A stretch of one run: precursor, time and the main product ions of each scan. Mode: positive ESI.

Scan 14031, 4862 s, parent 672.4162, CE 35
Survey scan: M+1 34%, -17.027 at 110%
331.1712 100
336.2744 44
373.7093 5
387.4522 7
400.7091 12
488.5500 4
492.4727 61
493.0963 31
498.9520 10
517.2647 3
519.1216 7
521.2807 3
555.7759 4
565.4900 9
567.0546 3
594.2078 11
595.3575 14
598.8198 9
608.4544 10
612.5245 8
622.1613 8
629.1762 18
629.8055 6
636.1669 5
637.3588 27
639.5640 12
640.3804 10
654.5448 53
655.3029 54

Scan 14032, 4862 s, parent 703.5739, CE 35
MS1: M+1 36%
332.2598 3
375.2294 2
463.3548 3
496.0072 5
497.4670 3
526.2534 2
570.4335 7
588.4606 3
624.5439 5
627.1002 2
646.8450 3
686.4219 100
687.5314 53

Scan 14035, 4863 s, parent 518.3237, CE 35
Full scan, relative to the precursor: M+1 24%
184.0812 16
500.3790 100
501.3652 19

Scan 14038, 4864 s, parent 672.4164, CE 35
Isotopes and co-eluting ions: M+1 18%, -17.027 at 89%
220.7886 9
240.1482 5
313.3018 10
331.1155 100
336.3666 33
337.2947 10
337.9702 4
385.2183 10
398.1484 7
466.5434 4
470.1363 7
475.2623 5
484.2525 7
489.2718 3
492.5640 65
521.4272 2
531.1861 14
548.8065 4
551.2990 11
571.3082 3
619.3145 9
624.6796 13
627.5336 3
637.2841 22
644.7950 15
649.0237 27
653.3849 38
654.3814 65
655.2831 63

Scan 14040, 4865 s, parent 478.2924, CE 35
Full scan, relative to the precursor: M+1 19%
263.2915 3
337.3215 53
417.0803 3
460.1938 100

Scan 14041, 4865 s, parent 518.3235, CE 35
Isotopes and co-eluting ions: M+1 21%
184.0817 21
185.1038 2
500.4255 100
501.3843 48

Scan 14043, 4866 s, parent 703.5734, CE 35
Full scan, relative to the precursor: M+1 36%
440.8195 4
449.2446 7
469.6736 4
522.5179 6
531.2179 3
543.6924 3
564.6961 2
601.3876 2
619.6054 2
628.6071 4
639.3447 4
662.4509 2
686.7590 33
687.6153 100

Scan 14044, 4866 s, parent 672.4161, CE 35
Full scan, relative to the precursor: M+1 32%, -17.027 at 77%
225.1132 7
275.1359 10
313.3630 86
331.1129 95
336.3611 18
342.3054 13
345.7739 10
355.1671 8
373.4218 11
383.2624 6
407.0706 7
413.4050 8
416.7721 17
419.7468 11
475.4727 12
492.5378 77
493.2764 10
503.4836 5
522.5919 18
551.1042 26
561.6011 6
565.6015 24
566.9345 21
582.6413 10
600.1815 8
612.0436 27
613.2133 73
614.2798 6
618.4460 23
627.1673 16
635.2990 15
636.3317 7
637.3906 28
653.0064 6
654.4874 96
655.1780 100

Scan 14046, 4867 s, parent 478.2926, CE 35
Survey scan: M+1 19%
263.2696 3
337.3151 49
417.0681 5
460.2047 100

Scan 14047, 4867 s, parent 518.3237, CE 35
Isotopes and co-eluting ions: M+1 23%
184.0682 15
500.3873 100

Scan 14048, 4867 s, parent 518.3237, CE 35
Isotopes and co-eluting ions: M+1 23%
184.0939 18
500.4145 100
501.4005 35

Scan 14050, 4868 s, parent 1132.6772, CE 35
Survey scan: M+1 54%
501.4516 13
685.0847 100
1110.3599 57

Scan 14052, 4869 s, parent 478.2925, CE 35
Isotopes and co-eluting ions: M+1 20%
263.2195 3
337.3098 51
417.0566 4
460.2557 100

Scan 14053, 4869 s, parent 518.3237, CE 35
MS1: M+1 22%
184.0785 19
500.3384 100

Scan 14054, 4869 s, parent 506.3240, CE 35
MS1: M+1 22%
184.0793 20
488.4853 100

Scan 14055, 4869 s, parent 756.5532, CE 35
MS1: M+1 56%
244.0570 29
262.1910 100
312.1194 19
361.9145 18
476.3259 6
478.2654 16
496.3971 22
500.5001 30
502.7083 33
518.3089 39
520.2936 59
593.7971 10
607.7334 33
609.6367 19
614.3582 57
615.5968 50
693.7499 16
734.4607 62
739.0332 6

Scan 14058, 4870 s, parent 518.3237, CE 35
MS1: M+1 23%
184.0991 15
500.3588 100

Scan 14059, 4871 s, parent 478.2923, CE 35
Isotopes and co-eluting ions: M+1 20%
264.2147 2
337.2714 16
338.2823 50
418.2020 4
460.2604 22
461.3008 100

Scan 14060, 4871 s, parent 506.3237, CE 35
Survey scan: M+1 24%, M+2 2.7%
184.0629 15
488.4770 100

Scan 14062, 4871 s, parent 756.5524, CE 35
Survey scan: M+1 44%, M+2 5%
225.2007 3
255.0982 11
262.2271 27
368.1389 10
379.1013 8
390.7011 8
391.4507 3
493.9603 5
500.4961 27
517.0865 19
520.1582 19
573.9131 22
585.2591 45
614.4576 100
635.8557 12
669.9645 10
693.6287 18
697.5120 5
720.3828 32
738.5496 33
744.4028 21

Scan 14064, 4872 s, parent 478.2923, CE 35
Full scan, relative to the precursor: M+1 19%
337.3293 31
338.3923 46
417.0814 2
418.2204 4
460.2191 51
461.3031 100

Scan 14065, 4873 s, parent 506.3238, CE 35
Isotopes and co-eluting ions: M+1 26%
184.0800 11
488.3867 100

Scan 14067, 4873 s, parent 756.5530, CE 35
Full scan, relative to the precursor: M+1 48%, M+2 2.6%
260.0175 56
262.0427 6
437.0650 36
441.2542 14
476.2479 10
496.4570 17
504.4419 12
520.6527 33
573.0526 8
573.7737 15
614.4244 100
615.6622 44
620.3470 19
631.7319 23
639.5519 9
653.4498 14
661.2984 22
693.6041 75
694.7508 16
719.1088 21
738.4330 33

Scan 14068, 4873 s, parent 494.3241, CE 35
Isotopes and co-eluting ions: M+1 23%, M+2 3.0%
184.0989 97
347.0243 8
394.1353 4
395.1692 15
449.1857 3
465.9565 24
476.3930 100

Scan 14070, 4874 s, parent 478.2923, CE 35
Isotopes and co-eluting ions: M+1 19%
263.1886 2
337.3281 59
338.2908 42
417.1708 8
418.1886 3
460.2408 100
461.3130 72

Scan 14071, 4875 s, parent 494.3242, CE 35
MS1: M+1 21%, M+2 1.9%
183.9817 87
338.4102 2
346.0687 4
347.2197 4
394.1405 9
395.1812 11
465.2529 17
466.2824 21
475.4146 6
476.3750 100

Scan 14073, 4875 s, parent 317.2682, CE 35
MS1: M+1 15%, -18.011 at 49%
90.9203 5
159.1491 6
174.9424 13
222.1642 6
224.2167 7
229.2834 3
233.1880 17
247.0161 5
257.2189 6
275.3065 9
281.1808 22
285.1985 37
299.1281 100
300.3531 13

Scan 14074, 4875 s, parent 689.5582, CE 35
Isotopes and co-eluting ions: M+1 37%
216.2410 19
271.0860 21
274.6985 12
302.2112 11
356.1360 15
372.9429 17
375.1455 61
377.2367 19
490.3278 7
503.6965 28
553.3138 11
591.4339 19
611.1179 17
613.6857 11
672.3638 100
673.6118 82

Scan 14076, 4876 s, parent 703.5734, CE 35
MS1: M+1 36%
364.2369 4
541.4144 40
542.4304 7
626.3718 5
643.9881 2
667.4454 2
684.9487 10
685.5880 100

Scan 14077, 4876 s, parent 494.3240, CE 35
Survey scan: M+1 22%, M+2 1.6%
184.0645 94
346.3394 3
394.7433 8
395.4395 5
448.7046 3
466.1692 27
476.3666 100
485.0295 2

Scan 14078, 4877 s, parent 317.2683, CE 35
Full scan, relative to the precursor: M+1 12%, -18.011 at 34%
125.0557 9
151.0541 8
243.2853 6
247.1909 15
249.1691 12
271.1836 5
275.8342 13
277.3415 3
287.0371 4
289.1849 7
299.1151 100

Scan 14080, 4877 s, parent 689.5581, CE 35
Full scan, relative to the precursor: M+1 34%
275.1310 5
373.3599 7
374.2955 9
375.3793 6
379.2723 4
390.6785 7
391.3198 6
421.7814 11
434.2624 6
478.3119 6
485.5414 9
529.4006 3
549.6670 5
550.6193 5
579.6374 11
613.3836 3
637.6813 6
641.9699 12
645.5977 11
655.3212 11
672.4701 50
673.5665 100

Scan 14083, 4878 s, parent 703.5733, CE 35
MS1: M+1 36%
347.1781 2
365.3190 3
520.4986 2
541.5112 14
542.5842 10
563.8561 3
627.0806 3
685.5097 100
686.5043 17

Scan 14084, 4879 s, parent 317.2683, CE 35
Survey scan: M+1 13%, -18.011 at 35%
135.0514 2
144.8780 4
189.1378 24
189.9629 8
219.1118 7
230.0897 6
251.8377 4
271.1000 11
281.2715 4
299.3676 100

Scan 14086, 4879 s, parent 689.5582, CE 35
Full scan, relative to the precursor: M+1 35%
274.8850 5
302.0257 2
351.4205 6
364.0909 4
374.4420 4
375.2232 14
392.2231 2
409.1609 4
409.8893 2
490.5129 2
506.3039 5
510.3066 3
527.5386 3
547.5235 7
550.4510 3
603.7786 5
611.0183 12
623.9077 4
625.7105 6
633.4380 3
637.6608 7
655.3843 7
672.2755 40
672.8856 24
673.5571 100

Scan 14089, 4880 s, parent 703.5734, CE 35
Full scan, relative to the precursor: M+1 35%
364.2891 4
365.2697 2
421.3481 2
541.4760 41
542.4763 17
626.3425 6
685.4708 100
686.5405 10

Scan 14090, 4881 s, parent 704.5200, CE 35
347.1036 2
364.6597 3
365.4378 4
366.4202 3
541.4971 41
542.3925 14
543.3416 3
626.2594 4
684.7766 3
685.4127 100
686.4533 9

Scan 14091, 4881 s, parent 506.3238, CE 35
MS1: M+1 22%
183.9709 19
185.1208 5
489.5332 100

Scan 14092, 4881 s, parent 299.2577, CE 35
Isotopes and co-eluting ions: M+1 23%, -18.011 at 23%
199.0924 2
211.0491 2
239.2038 4
245.2165 4
263.2469 27
281.0796 100

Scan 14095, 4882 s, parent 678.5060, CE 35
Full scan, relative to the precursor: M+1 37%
326.0941 4
346.9337 5
364.3969 6
395.3980 2
422.3192 23
429.0291 3
440.3799 4
450.5478 26
465.0779 4
495.7468 9
496.4163 4
506.3783 8
515.5523 100
516.3743 27
523.2607 7
529.1644 4
562.6835 6
586.3952 8
594.2658 5
621.5853 4
659.8475 5
660.6034 12

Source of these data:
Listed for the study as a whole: food metagenome, blank sample
Instrument: LTQ-FT (Thermo Fisher Scientific)
Sample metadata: organism: food metagenome; food: Bread
Project: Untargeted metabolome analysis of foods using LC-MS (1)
